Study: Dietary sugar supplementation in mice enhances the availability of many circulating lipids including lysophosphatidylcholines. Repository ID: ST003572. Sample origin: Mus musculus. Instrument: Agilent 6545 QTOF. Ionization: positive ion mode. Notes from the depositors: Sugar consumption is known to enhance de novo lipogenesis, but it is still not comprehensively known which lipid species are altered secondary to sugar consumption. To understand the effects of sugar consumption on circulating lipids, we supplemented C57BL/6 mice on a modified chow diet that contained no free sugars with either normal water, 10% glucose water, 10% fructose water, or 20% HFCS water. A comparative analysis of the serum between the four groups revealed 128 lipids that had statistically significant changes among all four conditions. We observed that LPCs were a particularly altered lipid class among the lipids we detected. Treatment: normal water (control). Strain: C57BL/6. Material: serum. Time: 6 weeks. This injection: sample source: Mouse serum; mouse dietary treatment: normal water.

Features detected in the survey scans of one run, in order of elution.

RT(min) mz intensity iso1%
1.54 184.2 7.4e2 -
1.54 334.7 5.7e2 -
1.54 202.1 5.0e2 -
1.54 372.3 4.8e2 -
1.54 428.3 4.6e2 -
1.54 532.3 4.5e2 -
1.54 435.3 4.3e2 -
1.54 386.3 4.2e2 -
1.54 567.4 4.1e2 -
1.54 328.2 4.0e2 -
1.54 294.2 3.9e2 -
1.54 273.1 3.6e2 -
1.54 302.2 3.4e2 -
1.54 281.2 3.2e2 -
1.54 280.2 3.2e2 -
1.54 234.2 2.9e2 -
1.55 351.2 1.6e3 -
1.55 504.3 9.0e2 -
1.55 192.2 8.0e2 -
1.55 356.2 7.5e2 -
1.55 229.2 6.5e2 -
1.55 638.8 6.3e2 -
1.55 340.2 6.1e2 -
1.55 219.1 5.8e2 -
1.55 384.2 5.4e2 -
1.55 430.3 4.4e2 -
1.55 311.2 4.3e2 -
1.55 301.2 4.0e2 -
1.55 325.2 3.2e2 -
1.55 281.1 2.9e2 -
1.56 518.4 3.7e2 -
1.56 152.1 3.6e2 -
1.56 227.1 3.4e2 -
1.56 279.2 2.8e2 -
1.57 215.1 1.2e3 -
1.57 351.6 1.1e3 -
1.57 440.9 1.0e3 -
1.57 576.4 6.1e2 -
1.57 533.4 3.7e2 -
1.57 331.2 3.4e2 -
1.57 163.1 3.1e2 -
1.58 264.2 1.3e3 23
1.58 206.2 7.2e2 -
1.58 288.2 2.8e2 -
1.58 167.1 8.0e2 -
1.58 616.8 7.3e2 -
1.58 209.2 6.2e2 -
1.59 237.1 5.6e2 -
1.59 169.1 5.2e2 -
1.59 488.3 4.6e2 -
1.60 431.2 1.4e3 -
1.60 264.2 1.3e3 -
1.60 215.1 1.1e3 -
1.60 197.1 7.4e2 -
1.60 263.2 7.2e2 -
1.60 257.2 6.0e2 -
1.60 296.2 5.9e2 -
1.60 287.1 5.5e2 -
1.60 175.1 5.3e2 -
1.60 320.2 5.0e2 -
1.60 444.3 4.7e2 -
1.60 267.2 4.7e2 -
1.60 265.2 4.4e2 -
1.60 183.1 4.3e2 -
1.60 576.9 4.1e2 -
1.60 814.8 3.8e2 -
1.60 241.1 3.8e2 -
1.60 198.2 3.8e2 -
1.60 243.2 3.8e2 -
1.60 255.2 3.7e2 -
1.60 990.7 3.7e2 -
1.60 208.1 3.7e2 -
1.60 370.2 3.3e2 -
1.61 167.2 1.1e3 -
1.61 418.9 1.1e3 -
1.61 250.2 4.9e2 -
1.61 400.3 4.6e2 -
1.61 264.2 4.2e2 -
1.61 472.3 3.7e2 -
1.61 428.3 3.4e2 -
1.62 273.2 1.5e3 -
1.62 335.1 1.3e3 -
1.62 181.2 1.2e3 -
1.62 169.1 6.7e2 -
1.62 238.1 6.2e2 -
1.62 216.2 5.4e2 -
1.62 253.2 5.2e2 -
1.62 329.2 4.9e2 -
1.62 670.4 4.1e2 -
1.62 151.1 3.9e2 -
1.62 323.2 3.7e2 -
1.62 280.2 3.4e2 -
1.62 516.3 3.1e2 -
1.62 848.5 2.9e2 -
1.62 590.4 2.9e2 -
1.62 339.2 2.8e2 -
1.63 251.1 7.7e2 -
1.63 279.2 7.0e2 -
1.63 292.2 6.4e2 -
1.63 243.2 5.2e2 -
1.63 280.3 4.1e2 -
1.63 220.2 4.0e2 -
1.63 212.1 3.6e2 -
1.63 242.2 3.5e2 -
1.63 570.3 3.4e2 -
1.63 296.2 1.0e3 -
1.63 206.2 9.6e2 -
1.63 251.2 7.8e2 -
1.63 225.2 4.8e2 -
1.63 212.2 4.8e2 -
1.64 150.1 4.3e2 -
1.64 458.3 3.1e2 -
1.64 281.2 3.1e2 -
1.64 240.2 3.0e2 -
1.65 211.1 8.8e2 -
1.65 212.2 4.0e2 -
1.65 502.4 3.1e2 -
1.65 208.1 3.1e2 -
1.67 257.1 1.1e3 25
1.67 195.2 8.3e2 -
1.67 159.1 1.2e3 -
1.67 389.2 3.5e2 -
1.68 335.3 3.8e2 -
1.68 254.2 3.3e2 -
1.69 231.1 3.6e2 -
1.70 445.6 9.1e2 -
1.70 446.0 8.9e2 -
1.70 240.2 5.1e2 -
1.70 378.3 4.4e2 -
1.70 323.3 4.3e2 -
1.71 668.0 9.5e2 -
1.71 265.1 5.6e2 -
1.72 196.2 4.3e2 -
1.72 220.1 1.3e3 -
1.72 334.3 1.2e3 -
1.72 327.1 4.7e2 -
1.72 253.2 3.4e2 -
1.73 230.2 1.2e3 -
1.73 207.2 3.5e2 -
1.73 161.1 3.3e2 -
1.74 403.2 5.1e2 -
1.74 440.4 2.8e2 -
1.75 209.2 7.0e2 -
1.75 244.2 6.6e2 -
1.75 848.5 3.7e2 -
1.75 588.8 3.1e2 -
1.76 198.2 1.9e3 17
1.76 449.2 1.3e3 -
1.76 208.2 8.4e2 -
1.76 792.8 5.8e2 -
1.76 179.1 4.9e2 -
1.77 214.2 5.7e2 -
1.77 452.2 5.5e2 -
1.77 163.1 4.5e2 -
1.77 234.2 3.9e2 -
1.77 246.2 3.4e2 -
1.77 209.2 6.9e2 -
1.77 280.3 4.4e2 -
1.78 278.2 6.3e2 -
1.79 225.1 8.4e2 -
1.79 227.2 5.6e2 -
1.79 446.3 5.4e2 -
1.79 183.1 4.5e2 -
1.79 255.1 3.8e2 -
1.80 583.9 1.7e3 18
1.80 184.2 8.4e2 -
1.80 466.2 7.8e2 -
1.80 293.2 6.2e2 -
1.80 428.3 3.9e2 -
1.80 315.2 3.6e2 -
1.81 451.2 1.8e3 -
1.81 668.5 7.1e2 -
1.81 538.3 4.0e2 -
1.81 243.2 3.7e2 -
1.81 669.0 3.4e2 -
1.82 461.3 3.3e2 -
1.83 195.2 8.8e2 -
1.83 473.1 5.3e2 -
1.83 389.6 5.2e2 -
1.83 552.3 3.1e2 -
1.84 221.2 4.8e2 -
1.87 175.1 7.7e2 -
1.87 274.2 4.9e2 -
1.87 165.1 3.1e2 -
1.88 193.2 1.3e3 -
1.89 200.2 1.4e3 -
1.89 261.1 1.2e3 -
1.89 211.2 1.0e3 -
1.89 250.2 1.0e3 -
1.89 373.2 8.7e2 -
1.89 175.1 8.4e2 -
1.89 239.2 8.2e2 -
1.89 248.2 7.1e2 -
1.89 166.1 7.1e2 -
1.89 512.3 3.6e2 -
1.89 183.2 3.4e2 -
1.89 251.2 3.4e2 -
1.89 486.4 3.2e2 -
1.89 412.9 3.1e2 -
1.90 713.4 1.5e3 47
